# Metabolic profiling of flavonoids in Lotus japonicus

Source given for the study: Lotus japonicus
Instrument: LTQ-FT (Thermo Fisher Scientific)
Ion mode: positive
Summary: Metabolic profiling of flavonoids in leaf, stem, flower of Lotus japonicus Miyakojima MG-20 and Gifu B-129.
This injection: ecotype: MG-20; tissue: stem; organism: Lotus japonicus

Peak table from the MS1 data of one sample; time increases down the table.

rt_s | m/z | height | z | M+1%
2599 | 633.400 | 1.4e4 | - | -
2599 | 981.503 | 1.4e4 | 1 | 69
2599 | 1139.601 | 3.8e4 | - | -
2600 | 765.442 | 2.3e4 | 1 | 63
2600 | 364.186 | 1.6e4 | - | -
2601 | 1103.056 | 4.2e4 | - | -
2601 | 1110.537 | 2.2e4 | 1 | 74
2601 | 615.389 | 1.9e4 | - | -
2601 | 609.269 | 1.8e4 | - | -
2601 | 784.456 | 1.5e4 | - | -
2601 | 597.379 | 1.5e4 | - | -
2601 | 1118.522 | 1.5e4 | - | -
2602 | 813.463 | 5.3e4 | 1 | 49
2602 | 249.206 | 4.1e4 | - | -
2602 | 1237.622 | 3.2e4 | 1 | 74
2602 | 1224.609 | 2.5e4 | - | -
2602 | 479.761 | 2.1e4 | - | -
2602 | 1108.589 | 1.7e4 | 2 | 122
2602 | 1104.536 | 2.8e4 | - | -
2602 | 545.775 | 8.0e4 | 2 | 60
2602 | 363.860 | 4.5e4 | 3 | 56
2602 | 363.853 | 4.2e4 | 3 | 45
2602 | 439.357 | 2.1e4 | - | -
2602 | 1101.080 | 1.9e4 | 2 | 78
2602 | 272.893 | 1.7e4 | - | -
2602 | 472.754 | 1.7e4 | 2 | 47
2603 | 378.035 | 6.3e4 | - | -
2603 | 941.510 | 3.7e4 | 1 | 51
2603 | 947.512 | 2.6e4 | - | -
2603 | 1199.482 | 2.2e4 | 1 | 62
2603 | 364.188 | 1.9e4 | - | -
2604 | 1223.606 | 3.8e4 | - | -
2604 | 363.856 | 3.4e4 | 3 | 74
2604 | 1100.077 | 3.0e4 | 2 | 131
2604 | 1115.551 | 2.4e4 | - | -
2604 | 858.282 | 1.8e4 | 1 | 66
2605 | 1102.509 | 7.2e4 | 1 | 5
2605 | 551.341 | 2.1e4 | - | -
2605 | 235.180 | 2.0e4 | - | -
2605 | 1114.047 | 1.4e4 | - | -
2605 | 272.891 | 1.4e4 | - | -
2607 | 378.035 | 7.5e4 | 1 | 15
2608 | 1114.503 | 3.4e4 | - | -
2608 | 1127.692 | 1.7e4 | - | -
2608 | 1110.664 | 1.7e4 | - | -
2608 | 814.988 | 5.3e4 | - | -
2608 | 266.232 | 3.8e4 | 1 | 19
2609 | 235.180 | 1.8e4 | - | -
2610 | 478.984 | 1.5e4 | - | -
2610 | 759.111 | 2.5e4 | - | -
2611 | 719.179 | 7.8e4 | 1 | 57
2611 | 357.113 | 4.0e4 | 2 | 37
2611 | 751.117 | 1.5e4 | - | -
2611 | 521.165 | 1.4e4 | - | -
2612 | 1410.415 | 2.8e4 | 1 | 74
2612 | 1305.471 | 2.3e4 | 1 | 66
2612 | 357.109 | 1.8e4 | 2 | 42
2614 | 459.222 | 8.5e4 | 1 | 27
2614 | 712.323 | 2.8e4 | - | -
2614 | 1102.658 | 1.6e4 | - | -
2614 | 235.180 | 1.4e4 | - | -
2615 | 249.206 | 4.1e4 | - | -
2616 | 717.232 | 1.6e4 | - | -
2617 | 712.824 | 1.8e4 | - | -
2617 | 271.188 | 2.8e4 | - | -
2617 | 1424.640 | 2.1e4 | 1 | 36
2620 | 1423.635 | 2.9e4 | - | -
2620 | 1122.576 | 2.5e4 | - | -
2620 | 235.180 | 1.5e4 | - | -
2621 | 447.223 | 2.0e4 | - | -
2621 | 376.038 | 6.9e4 | - | -
2621 | 482.260 | 5.4e4 | - | -
2621 | 266.232 | 3.5e4 | - | -
2621 | 487.215 | 3.1e4 | - | -
2621 | 562.842 | 1.5e4 | - | -
2623 | 1121.573 | 4.3e4 | - | -
2623 | 567.777 | 1.6e4 | 2 | 58
2625 | 973.500 | 5.1e4 | 1 | 47
2625 | 1101.655 | 2.1e4 | 1 | 80
2625 | 1157.535 | 2.1e4 | 1 | 61
2626 | 538.774 | 2.4e4 | 2 | 58
2626 | 377.039 | 4.6e4 | - | -
2627 | 945.504 | 5.1e4 | 1 | 53
2627 | 271.188 | 2.7e4 | - | -
2627 | 570.324 | 1.9e4 | - | -
2628 | 1099.529 | 2.1e4 | 1 | 69
2629 | 304.641 | 1.3e4 | - | -
2630 | 235.180 | 1.4e4 | - | -
2631 | 249.206 | 4.1e4 | 1 | 17
2632 | 271.188 | 2.6e4 | - | -
2634 | 1141.656 | 2.0e4 | - | -
2634 | 562.842 | 1.6e4 | - | -
2635 | 249.206 | 3.7e4 | - | -
2637 | 610.268 | 7.3e4 | - | -
2637 | 562.841 | 1.4e4 | - | -
2638 | 1225.574 | 2.8e4 | - | -
2638 | 235.180 | 1.7e4 | - | -
2638 | 1102.659 | 1.4e4 | - | -
2639 | 380.031 | 7.0e4 | - | -
2639 | 304.641 | 1.3e4 | 2 | 39
2640 | 559.362 | 1.6e4 | - | -
2641 | 266.232 | 4.0e4 | - | -
2641 | 249.206 | 3.9e4 | - | -
2641 | 1091.563 | 1.7e4 | - | -
2641 | 626.219 | 1.4e4 | - | -
2641 | 802.291 | 1.4e4 | - | -
2641 | 810.388 | 8.3e4 | - | -
2641 | 1140.608 | 1.4e4 | - | -
2642 | 767.254 | 1.4e4 | - | -
2644 | 562.334 | 2.1e4 | - | -
2644 | 380.032 | 1.9e4 | - | -
2645 | 1247.605 | 2.0e4 | - | -
2645 | 610.271 | 7.0e4 | - | -
2645 | 480.984 | 1.4e4 | - | -
2646 | 560.234 | 2.8e4 | - | -
2647 | 665.282 | 6.1e4 | 1 | 29
2648 | 271.188 | 2.6e4 | - | -
2648 | 235.180 | 1.4e4 | - | -
2648 | 377.041 | 5.2e4 | - | -
2649 | 1324.566 | 7.4e4 | - | -
2649 | 380.034 | 5.5e4 | - | -
2649 | 673.305 | 1.6e4 | - | -
2650 | 1335.114 | 1.5e4 | - | -
2650 | 471.761 | 1.3e4 | - | -
2651 | 1324.123 | 7.6e4 | - | -
2651 | 1103.657 | 3.6e4 | - | -
2651 | 1346.606 | 3.3e4 | 1 | 40
2651 | 1212.077 | 1.5e4 | - | -
2652 | 944.529 | 7.5e4 | 1 | 34
2652 | 661.813 | 4.1e4 | 2 | 67
2652 | 945.504 | 3.6e4 | 1 | 54
2652 | 1200.585 | 3.5e4 | 1 | 92
2652 | 1209.098 | 2.4e4 | - | -
2652 | 670.828 | 2.1e4 | - | -
2652 | 1099.529 | 2.0e4 | 1 | 67
2652 | 965.508 | 1.5e4 | - | -
2653 | 1332.134 | 2.2e4 | 2 | 146
2653 | 797.468 | 2.1e4 | - | -
2653 | 661.800 | 1.9e4 | 2 | 65
2654 | 272.189 | 3.6e4 | - | -
2654 | 540.615 | 3.4e4 | - | -
2654 | 1105.548 | 1.7e4 | - | -
2654 | 1201.085 | 4.1e4 | 2 | 78
2654 | 1177.564 | 2.5e4 | 1 | 72
2654 | 1209.601 | 2.3e4 | 1 | 40
2654 | 471.764 | 1.5e4 | - | -
2654 | 783.452 | 1.5e4 | - | -
2655 | 1345.604 | 4.1e4 | - | -
2655 | 1046.336 | 1.8e4 | - | -
2655 | 1210.101 | 1.5e4 | - | -
2655 | 1077.351 | 1.4e4 | - | -
2656 | 1133.347 | 3.9e4 | - | -
2656 | 1101.655 | 2.3e4 | - | -
2656 | 1333.639 | 1.4e4 | - | -
2656 | 1325.133 | 3.8e4 | - | -
2656 | 589.189 | 1.5e4 | - | -
2657 | 1045.334 | 2.3e4 | - | -
2657 | 1201.027 | 1.8e4 | - | -
2657 | 1135.353 | 1.6e4 | - | -
2658 | 1130.398 | 2.4e4 | 1 | 32
2660 | 249.206 | 4.2e4 | - | -
2660 | 379.039 | 2.9e4 | - | -
2661 | 1075.344 | 6.8e4 | 1 | 65
2661 | 266.232 | 4.2e4 | - | -
2661 | 271.188 | 3.0e4 | - | -
2661 | 897.281 | 2.1e4 | - | -
2662 | 1134.350 | 2.2e4 | - | -
2662 | 1122.577 | 1.9e4 | - | -
2662 | 1253.615 | 1.6e4 | 1 | 99
2662 | 1109.657 | 2.5e4 | - | -
2662 | 376.038 | 6.8e4 | - | -
2662 | 378.035 | 6.3e4 | - | -
2662 | 700.244 | 2.3e4 | - | -
2664 | 565.189 | 2.5e4 | - | -
2665 | 1121.574 | 2.7e4 | - | -
2667 | 1309.606 | 2.7e4 | 1 | 82
2667 | 631.783 | 1.6e4 | - | -
2667 | 304.641 | 1.4e4 | - | -
2668 | 433.113 | 4.0e4 | 1 | 22
2668 | 1101.655 | 2.3e4 | - | -
2669 | 315.647 | 4.4e4 | - | -
2669 | 674.131 | 1.4e4 | - | -
2669 | 1158.402 | 1.4e4 | - | -
2670 | 816.985 | 6.0e4 | - | -
2670 | 210.433 | 1.7e4 | - | -
2670 | 662.755 | 1.7e4 | - | -
2671 | 540.612 | 1.8e4 | - | -
2671 | 687.254 | 1.6e4 | - | -
2671 | 662.025 | 3.3e4 | - | -
2672 | 653.278 | 2.6e4 | - | -
2672 | 1272.103 | 2.2e4 | - | -
2673 | 315.647 | 7.9e4 | 2 | 22
2673 | 1093.355 | 4.1e4 | 1 | 60
2673 | 685.757 | 3.1e4 | - | -
2673 | 662.253 | 2.3e4 | 1 | 19
2673 | 550.839 | 2.9e4 | - | -
2674 | 1270.600 | 7.7e4 | - | -
2674 | 643.290 | 3.1e4 | - | -
2674 | 681.259 | 2.9e4 | - | -
2674 | 1279.114 | 2.8e4 | 2 | 93
2674 | 633.302 | 1.9e4 | - | -
2674 | 664.022 | 1.8e4 | - | -
2674 | 1440.704 | 1.5e4 | - | -
2674 | 1281.891 | 3.3e4 | - | -
2674 | 814.966 | 2.2e4 | - | -
2675 | 685.256 | 4.6e4 | 1 | 37
2675 | 1407.642 | 4.0e4 | - | -
2675 | 673.273 | 2.6e4 | 2 | 74
2675 | 653.780 | 2.0e4 | - | -
2675 | 1281.059 | 5.9e4 | - | -
2675 | 1274.585 | 2.0e4 | - | -
2676 | 376.038 | 7.5e4 | - | -
2676 | 378.035 | 7.4e4 | - | -
2676 | 650.270 | 5.7e4 | - | -
2676 | 420.527 | 5.4e4 | 3 | 47
2676 | 1270.099 | 5.2e4 | 1 | 99
2676 | 420.531 | 4.4e4 | 3 | 66
2676 | 420.535 | 4.1e4 | 3 | 70
2676 | 315.897 | 2.4e4 | - | -
2676 | 315.396 | 2.2e4 | - | -
2676 | 550.272 | 5.3e4 | 2 | 41
2676 | 1046.340 | 5.1e4 | - | -
2676 | 315.648 | 8.1e4 | 2 | 23
2676 | 315.899 | 4.4e4 | - | -
2676 | 1265.597 | 3.9e4 | - | -
2676 | 249.206 | 3.8e4 | - | -
2676 | 271.188 | 3.2e4 | - | -
2676 | 1292.542 | 3.1e4 | 2 | 107
2676 | 1288.545 | 3.1e4 | 2 | 121
2676 | 420.861 | 2.9e4 | 3 | 38
2676 | 1271.603 | 2.7e4 | - | -
2676 | 1441.207 | 2.5e4 | - | -
2676 | 210.434 | 2.2e4 | - | -
2676 | 1278.612 | 1.9e4 | - | -
2676 | 315.399 | 1.4e4 | - | -
2677 | 1263.540 | 6.7e4 | - | -
2677 | 791.421 | 5.5e4 | 1 | 55
2677 | 476.738 | 3.5e4 | 2 | 66
2677 | 1408.646 | 2.8e4 | - | -
2677 | 1299.537 | 2.3e4 | 1 | 56
2677 | 658.256 | 2.2e4 | 2 | 64
2677 | 1323.499 | 2.1e4 | 1 | 80
2677 | 651.273 | 1.9e4 | - | -
2677 | 557.765 | 1.9e4 | - | -
2677 | 1293.106 | 1.7e4 | - | -
2677 | 686.755 | 1.6e4 | - | -
2678 | 1272.576 | 7.0e4 | 2 | 144
2678 | 1274.082 | 3.6e4 | - | -
2678 | 558.267 | 3.4e4 | 2 | 61
2678 | 773.411 | 3.0e4 | 1 | 40
2678 | 1280.558 | 2.9e4 | 1 | 100
2678 | 1282.067 | 2.1e4 | - | -
2678 | 854.041 | 2.0e4 | 3 | 200
2678 | 235.180 | 1.8e4 | - | -
2678 | 630.815 | 1.4e4 | - | -
2678 | 685.401 | 1.4e4 | - | -
2679 | 1288.490 | 4.4e4 | - | -
2679 | 611.286 | 2.4e4 | - | -
2679 | 266.232 | 4.1e4 | - | -
2679 | 1284.068 | 2.8e4 | - | -
2679 | 597.379 | 2.4e4 | 1 | 38
2679 | 631.045 | 2.2e4 | - | -
2679 | 1264.541 | 1.8e4 | - | -
2680 | 935.464 | 2.2e4 | - | -
2680 | 420.869 | 2.0e4 | 3 | 52
2680 | 681.760 | 1.8e4 | - | -
2680 | 760.435 | 1.8e4 | - | -
2680 | 1180.559 | 1.7e4 | 2 | 121
2680 | 476.732 | 1.7e4 | - | -
2680 | 1442.209 | 1.6e4 | - | -
2681 | 650.771 | 3.7e4 | - | -
2681 | 562.334 | 2.2e4 | - | -
2681 | 923.500 | 1.7e4 | 1 | 56
2682 | 1292.594 | 6.9e4 | - | -
2682 | 271.188 | 3.1e4 | - | -
2682 | 639.810 | 1.5e4 | - | -
2682 | 1255.079 | 1.4e4 | 2 | 96
2682 | 376.033 | 1.4e4 | - | -
2683 | 657.749 | 2.4e4 | - | -
2683 | 759.431 | 2.3e4 | - | -
2684 | 1101.655 | 2.3e4 | - | -
2685 | 271.188 | 2.7e4 | - | -
2686 | 1249.575 | 2.9e4 | - | -
2687 | 467.191 | 1.8e4 | - | -
2687 | 814.967 | 2.5e4 | - | -
2688 | 946.342 | 4.0e4 | - | -
2688 | 266.232 | 3.7e4 | - | -
2688 | 815.991 | 1.7e4 | - | -
2688 | 235.180 | 1.4e4 | - | -
2689 | 378.035 | 6.9e4 | - | -
2689 | 945.338 | 8.3e4 | - | -
2689 | 982.381 | 2.2e4 | - | -
2689 | 929.511 | 1.4e4 | - | -
2691 | 981.379 | 4.9e4 | - | -
2691 | 249.206 | 4.0e4 | - | -
2691 | 985.331 | 2.2e4 | - | -
2691 | 1309.605 | 2.0e4 | 1 | 72
2693 | 562.843 | 1.8e4 | - | -
2693 | 374.565 | 1.4e4 | 3 | 77
2693 | 795.346 | 1.3e4 | - | -
2694 | 649.286 | 1.4e4 | - | -
2696 | 266.232 | 3.5e4 | 1 | 19
2696 | 304.640 | 1.4e4 | 2 | 41
2697 | 1139.606 | 4.2e4 | - | -
2697 | 1109.661 | 2.1e4 | - | -
2697 | 378.035 | 6.9e4 | - | -
2697 | 376.038 | 6.2e4 | - | -
2697 | 818.912 | 2.0e4 | - | -
2699 | 1251.636 | 3.3e4 | 1 | 50
2700 | 811.418 | 5.3e4 | - | -
2701 | 624.288 | 4.6e4 | - | -
2701 | 249.206 | 4.2e4 | - | -
2701 | 304.640 | 1.3e4 | 2 | 32
2701 | 540.943 | 5.0e4 | - | -
2701 | 570.827 | 1.6e4 | - | -
2702 | 727.208 | 8.7e4 | 1 | 27
2702 | 472.748 | 1.6e4 | - | -
2702 | 551.338 | 2.6e4 | - | -
2703 | 1269.550 | 1.5e4 | 1 | 72
2703 | 948.514 | 1.5e4 | - | -
2703 | 625.291 | 1.4e4 | - | -
2703 | 745.238 | 1.4e4 | - | -
2703 | 810.387 | 7.7e4 | - | -
2703 | 378.035 | 6.4e4 | - | -
2703 | 304.640 | 1.4e4 | - | -
2703 | 635.279 | 1.4e4 | - | -
2704 | 376.038 | 6.6e4 | - | -
2704 | 1248.572 | 6.4e4 | 1 | 42
2704 | 814.466 | 3.0e4 | - | -
2704 | 744.234 | 2.6e4 | - | -
2704 | 271.188 | 2.5e4 | - | -
2705 | 380.032 | 5.4e4 | - | -
2705 | 474.233 | 1.6e4 | - | -
2706 | 967.487 | 3.9e4 | 1 | 59
2706 | 472.753 | 3.4e4 | 2 | 49
2706 | 795.452 | 1.3e4 | - | -
2707 | 378.035 | 6.3e4 | - | -
2707 | 235.180 | 1.6e4 | - | -
2709 | 813.463 | 6.1e4 | - | -
2710 | 1092.594 | 1.7e4 | 1 | 71
2711 | 812.989 | 4.5e4 | - | -
2711 | 631.276 | 1.4e4 | - | -
2712 | 249.206 | 3.8e4 | 1 | 23
2712 | 1323.621 | 1.4e4 | - | -
2713 | 526.221 | 3.7e4 | - | -
2713 | 1139.605 | 3.0e4 | - | -
2714 | 1115.526 | 3.7e4 | - | -
2715 | 558.267 | 1.7e4 | - | -
2716 | 1101.655 | 2.3e4 | - | -
2716 | 550.848 | 2.0e4 | - | -
2717 | 1116.529 | 2.5e4 | - | -
2719 | 271.188 | 2.3e4 | - | -
2720 | 562.841 | 1.6e4 | - | -
2721 | 551.338 | 1.3e4 | - | -
2721 | 380.032 | 2.4e4 | - | -
2723 | 249.206 | 3.6e4 | - | -
2725 | 663.266 | 3.3e4 | - | -
2725 | 378.035 | 6.1e4 | - | -
2726 | 611.291 | 3.3e4 | - | -
2726 | 1118.680 | 1.6e4 | - | -
2727 | 540.612 | 1.4e4 | 3 | 62
2728 | 1221.553 | 8.5e4 | - | -
2728 | 304.641 | 1.5e4 | - | -
2728 | 408.223 | 1.4e4 | - | -
2728 | 651.302 | 1.4e4 | - | -
2729 | 1223.559 | 2.0e4 | - | -
2730 | 1207.572 | 2.5e4 | - | -
2730 | 1324.652 | 1.9e4 | - | -
2730 | 235.180 | 1.6e4 | - | -
2731 | 378.035 | 6.6e4 | - | -
2731 | 1222.556 | 5.4e4 | - | -
2731 | 249.206 | 4.0e4 | - | -
2731 | 266.232 | 3.9e4 | - | -
2731 | 811.919 | 2.0e4 | - | -
2731 | 818.912 | 1.5e4 | - | -
2732 | 1129.394 | 1.6e4 | - | -
2732 | 611.286 | 2.8e4 | - | -
2732 | 1109.662 | 2.0e4 | - | -
2732 | 1121.731 | 1.7e4 | - | -
2733 | 1121.576 | 1.4e4 | - | -
2734 | 1208.576 | 1.7e4 | - | -
2734 | 1128.391 | 2.5e4 | - | -
2734 | 973.500 | 2.1e4 | - | -
2734 | 562.843 | 1.8e4 | - | -
2735 | 376.038 | 6.8e4 | - | -
2735 | 378.035 | 6.8e4 | - | -
2735 | 1105.542 | 3.0e4 | 1 | 62
2735 | 551.855 | 1.6e4 | - | -
2735 | 235.180 | 1.6e4 | - | -
2736 | 249.206 | 4.0e4 | - | -
2737 | 1104.703 | 3.4e4 | - | -
2737 | 559.864 | 1.4e4 | - | -
2738 | 1102.659 | 1.4e4 | - | -
2739 | 957.505 | 2.9e4 | 1 | 64
2739 | 1274.584 | 1.7e4 | - | -
2739 | 1092.594 | 1.6e4 | 1 | 62
2739 | 1208.541 | 1.6e4 | - | -
2741 | 378.035 | 6.2e4 | - | -
2742 | 1119.556 | 8.2e4 | - | -
2742 | 1273.583 | 2.3e4 | - | -
